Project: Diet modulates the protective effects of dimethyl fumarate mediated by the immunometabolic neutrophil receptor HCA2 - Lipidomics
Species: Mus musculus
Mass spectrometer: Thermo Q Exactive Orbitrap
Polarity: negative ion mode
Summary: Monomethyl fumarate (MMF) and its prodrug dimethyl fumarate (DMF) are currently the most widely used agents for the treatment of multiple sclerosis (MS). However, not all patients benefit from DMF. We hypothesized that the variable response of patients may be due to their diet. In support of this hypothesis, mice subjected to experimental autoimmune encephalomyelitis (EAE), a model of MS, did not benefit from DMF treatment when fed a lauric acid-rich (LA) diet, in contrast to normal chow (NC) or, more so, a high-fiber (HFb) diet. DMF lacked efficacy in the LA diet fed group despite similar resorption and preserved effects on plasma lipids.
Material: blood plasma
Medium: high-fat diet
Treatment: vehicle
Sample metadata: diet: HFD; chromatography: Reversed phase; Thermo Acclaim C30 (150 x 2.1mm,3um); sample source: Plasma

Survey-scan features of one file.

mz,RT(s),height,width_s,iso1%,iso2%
1628.089,446,5.7e4,17,-,-
936.560,446,5.6e4,12,-,-
1222.441,446,4.4e4,10,-,-
820.514,449,6.8e5,13,42,-
910.503,449,5.6e5,13,50,15
978.491,449,4.0e5,13,54,23
1046.478,449,3.2e5,15,40,-
1672.077,449,3.0e5,13,101,-
1740.064,449,2.6e5,13,107,-
1554.073,449,2.6e5,11,84,-
1808.051,449,2.4e5,13,89,-
1622.060,449,2.1e5,11,73,-
1114.465,449,1.9e5,11,-,-
1758.036,449,1.8e5,11,83,-
770.499,449,1.2e5,11,-,-
969.533,449,1.0e5,10,-,-
1826.027,449,9.3e4,13,100,-
1944.027,449,9.3e4,10,140,-
1018.481,449,8.8e4,11,78,73
1894.015,449,8.2e4,13,-,-
786.529,449,7.3e4,14,-,-
1045.494,449,6.8e4,15,-,-
901.544,452,4.8e5,16,63,-
1540.811,452,2.4e5,10,66,-
579.439,452,2.4e5,75,42,-
696.541,452,1.1e5,10,-,-
868.570,452,1.0e5,17,-,-
855.501,452,1.0e5,23,-,-
1182.456,452,9.8e4,11,-,-
1110.509,452,6.7e4,15,-,-
1708.029,452,6.3e4,10,-,-
975.534,452,5.8e4,15,-,-
533.457,454,9.9e4,11,-,-
1209.475,454,7.9e4,13,-,-
1004.506,456,7.3e5,20,69,24
1693.064,456,4.6e5,18,53,-
1072.494,456,3.8e5,20,-,-
1580.088,456,3.7e5,14,144,-
836.544,456,3.3e5,14,66,-
705.555,456,2.9e5,14,-,-
1648.079,456,2.9e5,18,103,-
1140.479,456,2.7e5,11,-,-
632.493,456,2.5e5,11,-,-
1828.042,456,2.2e5,14,103,-
581.455,456,2.0e5,28,-,-
1784.056,456,1.6e5,14,-,-
1766.077,456,1.5e5,11,100,-
1666.057,456,1.4e5,14,84,-
1074.497,456,1.1e5,16,-,-
1802.035,456,1.1e5,20,-,-
1896.030,456,9.9e4,23,-,-
1834.064,456,9.7e4,21,-,-
2015.027,456,8.3e4,20,-,-
847.597,459,6.4e5,15,47,-
1556.088,459,5.8e5,18,136,90
1271.746,459,5.0e5,12,74,-
1624.075,459,3.9e5,20,126,101
1489.095,459,3.7e5,12,84,-
1630.103,459,3.7e5,18,123,-
1698.093,459,3.4e5,12,74,-
844.570,459,2.8e5,24,53,-
1716.066,459,2.4e5,14,106,-
907.534,459,2.1e5,11,-,-
1760.052,459,2.0e5,26,126,65
795.518,459,2.0e5,17,-,-
1598.069,459,1.9e5,15,-,-
2565.592,459,1.4e5,24,140,-
996.488,459,1.2e5,15,-,-
1852.042,459,1.1e5,14,-,-
2504.618,459,1.0e5,25,-,-
840.531,462,7.2e5,16,37,-
2480.642,462,6.7e5,13,88,-
2412.656,462,5.9e5,13,71,-
1810.066,462,5.4e5,18,100,-
1860.080,462,5.1e5,16,129,-
1539.111,462,5.1e5,13,-,-
894.585,462,4.9e5,16,61,-
361.163,462,4.5e5,88,23,-
1122.510,462,4.3e5,18,70,25
2529.652,462,3.6e5,10,123,92
2617.615,462,3.5e5,13,-,-
867.550,462,3.3e5,13,-,-
2362.638,462,3.0e5,13,106,-
932.563,462,2.8e5,16,-,-
908.519,462,2.7e5,18,47,-
745.502,462,2.7e5,13,-,-
2497.611,462,2.6e5,13,95,80
807.502,462,2.5e5,22,47,-
1928.066,462,2.5e5,18,-,-
2599.646,462,2.3e5,19,-,-
2429.627,462,2.3e5,13,132,-
1190.495,462,2.2e5,15,57,-
2597.626,462,1.9e5,16,-,-
1000.549,462,1.6e5,13,-,-
1064.476,462,1.4e5,15,-,-
1068.539,462,1.3e5,13,-,-
977.508,462,1.3e5,18,-,-
976.506,462,1.1e5,13,-,-
741.473,462,7.7e4,18,-,-
1692.067,466,3.6e5,20,-,-
